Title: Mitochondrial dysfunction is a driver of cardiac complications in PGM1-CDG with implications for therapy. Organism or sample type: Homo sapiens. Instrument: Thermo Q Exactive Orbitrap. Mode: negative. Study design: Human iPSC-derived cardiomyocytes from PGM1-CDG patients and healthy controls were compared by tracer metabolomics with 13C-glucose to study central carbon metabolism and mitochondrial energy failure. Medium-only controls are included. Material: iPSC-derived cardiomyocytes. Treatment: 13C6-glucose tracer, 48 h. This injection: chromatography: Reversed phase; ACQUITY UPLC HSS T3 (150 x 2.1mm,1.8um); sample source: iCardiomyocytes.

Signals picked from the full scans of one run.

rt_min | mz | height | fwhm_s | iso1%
29.35 | 365.280 | 5.6e6 | 16 | 22
29.35 | 412.270 | 2.1e6 | 11 | 25
29.35 | 347.269 | 9.2e5 | 12 | 24
29.37 | 415.317 | 1.3e6 | 16 | 25
29.37 | 293.187 | 6.4e5 | 8 | -
29.38 | 368.243 | 9.0e5 | 12 | 26
29.39 | 371.291 | 1.2e7 | 10 | 21
29.39 | 180.176 | 6.3e5 | 8 | -
29.40 | 397.226 | 9.2e5 | 8 | 21
29.41 | 386.290 | 3.9e6 | 11 | 23
29.41 | 334.238 | 2.7e6 | 10 | 21
29.41 | 441.333 | 7.0e5 | 14 | 29
29.41 | 464.302 | 6.8e5 | 14 | 37
29.41 | 309.254 | 5.1e5 | 14 | -
29.42 | 414.333 | 6.2e5 | 16 | -
29.43 | 363.264 | 6.9e5 | 21 | -
29.44 | 184.134 | 5.5e5 | 14 | -
29.45 | 369.275 | 4.1e6 | 13 | 21
29.45 | 429.297 | 9.7e5 | 18 | 26
29.47 | 332.243 | 5.5e5 | 13 | -
29.47 | 491.349 | 5.1e5 | 59 | -
29.47 | 348.253 | 5.0e5 | 20 | -
29.47 | 269.223 | 4.9e5 | 12 | -
29.48 | 357.275 | 5.4e6 | 12 | 19
29.48 | 313.238 | 8.0e5 | 11 | -
29.48 | 156.139 | 4.8e5 | 11 | -
29.49 | 223.170 | 6.7e5 | 10 | -
29.50 | 297.254 | 5.2e5 | 14 | -
29.51 | 353.280 | 2.5e6 | 14 | 19
29.51 | 421.226 | 9.2e5 | 10 | 28
29.51 | 382.259 | 7.2e5 | 14 | -
29.52 | 222.314 | 4.8e6 | 2 | -
29.52 | 536.407 | 8.4e5 | 24 | 35
29.53 | 397.307 | 1.3e6 | 15 | -
29.55 | 337.285 | 1.7e6 | 12 | 21
29.56 | 221.308 | 4.4e6 | 3 | -
29.56 | 451.354 | 1.0e6 | 15 | 26
29.56 | 377.317 | 5.3e5 | 10 | -
29.57 | 341.127 | 2.2e6 | 14 | 11
29.57 | 449.302 | 1.9e6 | 13 | 27
29.57 | 366.264 | 1.4e6 | 13 | 22
29.57 | 430.329 | 1.1e6 | 30 | -
29.57 | 415.354 | 1.0e6 | 18 | 25
29.59 | 130.944 | 1.4e7 | 7 | -
29.59 | 221.308 | 5.3e6 | 8 | -
29.59 | 250.145 | 2.4e6 | 11 | 16
29.59 | 529.302 | 1.9e6 | 9 | 29
29.59 | 220.302 | 1.3e6 | 9 | -
29.59 | 332.270 | 5.8e5 | 30 | -
29.59 | 281.106 | 5.7e5 | 12 | -
29.60 | 293.179 | 2.5e6 | 10 | 14
29.60 | 359.254 | 1.1e6 | 12 | -
29.61 | 430.365 | 5.3e6 | 12 | 21
29.61 | 370.343 | 1.1e6 | 12 | 24
29.63 | 270.207 | 9.9e5 | 13 | -
29.63 | 262.181 | 7.7e5 | 14 | -
29.63 | 336.217 | 6.0e5 | 11 | -
29.63 | 466.365 | 5.9e5 | 10 | -
29.63 | 115.921 | 5.3e5 | 3 | -
29.64 | 295.202 | 1.2e6 | 16 | -
29.67 | 199.170 | 3.2e6 | 11 | 13
29.67 | 421.307 | 1.2e6 | 17 | 24
29.67 | 324.254 | 9.6e5 | 16 | -
29.68 | 297.243 | 2.7e6 | 13 | 22
29.69 | 327.190 | 5.4e5 | 12 | -
29.70 | 327.179 | 1.5e6 | 12 | 19
29.71 | 362.254 | 3.2e6 | 14 | 19
29.72 | 205.160 | 9.2e6 | 9 | 14
29.72 | 439.318 | 1.3e6 | 18 | 25
29.72 | 165.041 | 1.0e6 | 9 | -
29.72 | 269.187 | 6.2e5 | 10 | -
29.74 | 379.296 | 1.1e6 | 12 | 26
29.75 | 346.249 | 1.6e6 | 13 | 20
29.78 | 130.944 | 1.3e7 | 5 | -
29.78 | 428.313 | 1.0e6 | 11 | 22
29.78 | 414.286 | 8.2e5 | 17 | 28
29.79 | 192.139 | 8.0e5 | 14 | -
29.79 | 320.259 | 6.2e5 | 11 | -
29.80 | 380.280 | 5.8e6 | 9 | 24
29.81 | 413.302 | 1.6e7 | 10 | 24
29.81 | 399.286 | 9.8e5 | 16 | -
29.81 | 578.491 | 6.0e5 | 36 | 48
29.81 | 168.176 | 5.3e5 | 8 | -
29.82 | 272.223 | 3.5e6 | 10 | 16
29.82 | 389.257 | 1.6e6 | 9 | 18
29.83 | 130.944 | 1.3e7 | 5 | -
29.83 | 139.076 | 2.7e6 | 12 | 9
29.83 | 296.222 | 2.4e6 | 12 | -
29.83 | 213.197 | 5.4e5 | 14 | -
29.84 | 422.338 | 5.4e5 | 14 | -
29.86 | 340.248 | 9.3e5 | 11 | 26
29.86 | 330.228 | 8.9e5 | 12 | -
29.86 | 319.227 | 5.9e5 | 22 | -
29.87 | 284.223 | 5.7e6 | 12 | 17
29.87 | 247.170 | 5.5e5 | 9 | -
29.88 | 653.301 | 6.2e5 | 8 | 36
29.88 | 332.222 | 5.3e5 | 28 | -
29.89 | 400.306 | 4.6e6 | 12 | 26
29.89 | 407.291 | 9.3e5 | 13 | 29
29.89 | 347.269 | 6.4e5 | 12 | -
29.90 | 429.333 | 1.6e6 | 10 | 24
29.92 | 453.333 | 1.7e6 | 13 | 31
29.92 | 227.213 | 7.1e5 | 14 | -
29.93 | 129.056 | 2.1e6 | 18 | -
29.93 | 424.343 | 1.7e6 | 16 | 25
29.93 | 297.254 | 1.2e6 | 12 | 23
29.94 | 441.297 | 9.7e5 | 12 | 26
29.94 | 421.379 | 2.1e6 | 17 | 31
29.94 | 433.307 | 2.0e6 | 10 | 26
29.94 | 542.454 | 6.7e5 | 43 | -
29.95 | 130.944 | 1.1e7 | 6 | -
29.95 | 461.152 | 3.7e6 | 59 | 17
29.95 | 337.205 | 5.4e5 | 9 | -
29.96 | 397.307 | 2.4e6 | 13 | 22
29.96 | 337.285 | 1.2e6 | 14 | 20
29.96 | 335.270 | 1.1e6 | 17 | -
29.97 | 424.306 | 9.0e5 | 17 | 29
29.98 | 371.291 | 2.3e6 | 11 | 23
29.98 | 362.269 | 6.2e5 | 28 | -
30.00 | 550.459 | 1.0e6 | 10 | 34
30.04 | 485.360 | 1.2e6 | 15 | 27
30.05 | 130.944 | 1.1e7 | 3 | -
30.05 | 483.344 | 1.3e6 | 19 | 30
30.05 | 531.318 | 5.3e5 | 10 | -
30.07 | 339.199 | 1.7e7 | 12 | 19
30.08 | 505.302 | 2.0e6 | 10 | 25
30.08 | 320.259 | 8.7e5 | 9 | 24
30.08 | 192.139 | 8.7e5 | 10 | -
30.08 | 353.316 | 6.3e5 | 13 | -
30.08 | 356.235 | 6.0e5 | 9 | -
30.09 | 380.280 | 1.1e7 | 10 | 24
30.09 | 413.338 | 1.3e6 | 14 | 23
30.09 | 368.280 | 1.3e6 | 14 | 23
30.09 | 467.349 | 1.2e6 | 53 | -
30.09 | 509.289 | 5.8e5 | 10 | -
30.09 | 463.148 | 4.9e5 | 42 | -
30.10 | 376.270 | 3.1e6 | 14 | 36
30.11 | 401.130 | 1.6e6 | 60 | -
30.12 | 271.227 | 2.7e6 | 15 | 17
30.13 | 272.223 | 2.4e6 | 10 | 16
30.13 | 341.195 | 7.4e5 | 12 | -
30.13 | 653.301 | 6.4e5 | 9 | 42
30.13 | 484.376 | 5.3e5 | 13 | -
30.14 | 342.264 | 1.0e6 | 11 | 21
30.15 | 299.233 | 3.9e6 | 10 | 16
30.16 | 429.297 | 1.4e6 | 13 | 23
30.17 | 369.275 | 2.0e6 | 13 | 20
30.17 | 455.328 | 7.1e5 | 12 | 34
30.18 | 299.258 | 1.3e6 | 16 | -
30.19 | 225.186 | 1.0e6 | 15 | -
30.20 | 238.343 | 4.1e6 | 3 | 14
30.20 | 249.336 | 9.2e5 | 11 | -
30.21 | 405.287 | 1.8e6 | 9 | 21
30.21 | 237.336 | 1.2e6 | 10 | -
30.21 | 283.239 | 4.4e6 | 13 | 15
30.21 | 250.343 | 3.8e6 | 12 | 14
30.21 | 197.155 | 2.0e6 | 9 | 12
30.21 | 365.280 | 1.8e6 | 12 | 22
30.21 | 481.328 | 1.2e6 | 10 | 28
30.21 | 405.311 | 6.5e5 | 12 | -
30.22 | 142.124 | 3.8e6 | 12 | 11
30.22 | 376.262 | 1.1e6 | 9 | 22
30.22 | 386.290 | 8.5e5 | 12 | -
30.23 | 417.210 | 6.8e5 | 13 | 25
30.23 | 388.285 | 5.7e5 | 12 | -
30.23 | 340.285 | 5.3e5 | 12 | -
30.24 | 130.944 | 1.1e7 | 12 | -
30.24 | 108.996 | 1.4e6 | 120 | -
30.25 | 493.328 | 7.0e5 | 11 | 27
30.25 | 442.292 | 5.7e5 | 9 | -
30.25 | 487.354 | 5.1e5 | 27 | 35
30.26 | 393.311 | 2.1e6 | 12 | 23
30.28 | 158.119 | 1.0e7 | 62 | -
30.28 | 319.227 | 1.3e6 | 12 | 27
30.28 | 213.186 | 8.4e5 | 23 | -
30.28 | 441.370 | 7.5e5 | 15 | -
30.28 | 384.254 | 5.3e5 | 11 | -
30.29 | 284.223 | 5.6e6 | 10 | 18
30.30 | 431.313 | 1.4e6 | 13 | 23
30.30 | 345.194 | 5.8e5 | 9 | -
30.31 | 416.301 | 1.9e6 | 19 | -
30.31 | 351.253 | 6.3e5 | 8 | -
30.31 | 406.296 | 6.2e5 | 14 | -
30.34 | 428.349 | 4.3e6 | 10 | 24
30.34 | 368.328 | 2.0e6 | 12 | 24
30.36 | 196.171 | 2.1e6 | 16 | 12
30.36 | 114.092 | 2.1e6 | 27 | -
30.36 | 408.359 | 5.5e5 | 11 | -
30.37 | 468.381 | 6.9e5 | 12 | 32
30.37 | 481.401 | 6.6e5 | 16 | 29
30.39 | 354.264 | 5.5e6 | 11 | 21
30.42 | 130.944 | 1.0e7 | 4 | -
30.42 | 397.307 | 1.2e6 | 21 | 25
30.43 | 417.333 | 1.2e6 | 20 | 28
30.43 | 417.305 | 5.3e5 | 18 | -
30.43 | 381.275 | 4.9e5 | 14 | -
30.45 | 471.380 | 6.0e5 | 24 | -
30.46 | 415.317 | 1.2e7 | 23 | 24
30.46 | 427.318 | 5.1e6 | 14 | 24
30.46 | 434.302 | 5.8e5 | 17 | 35
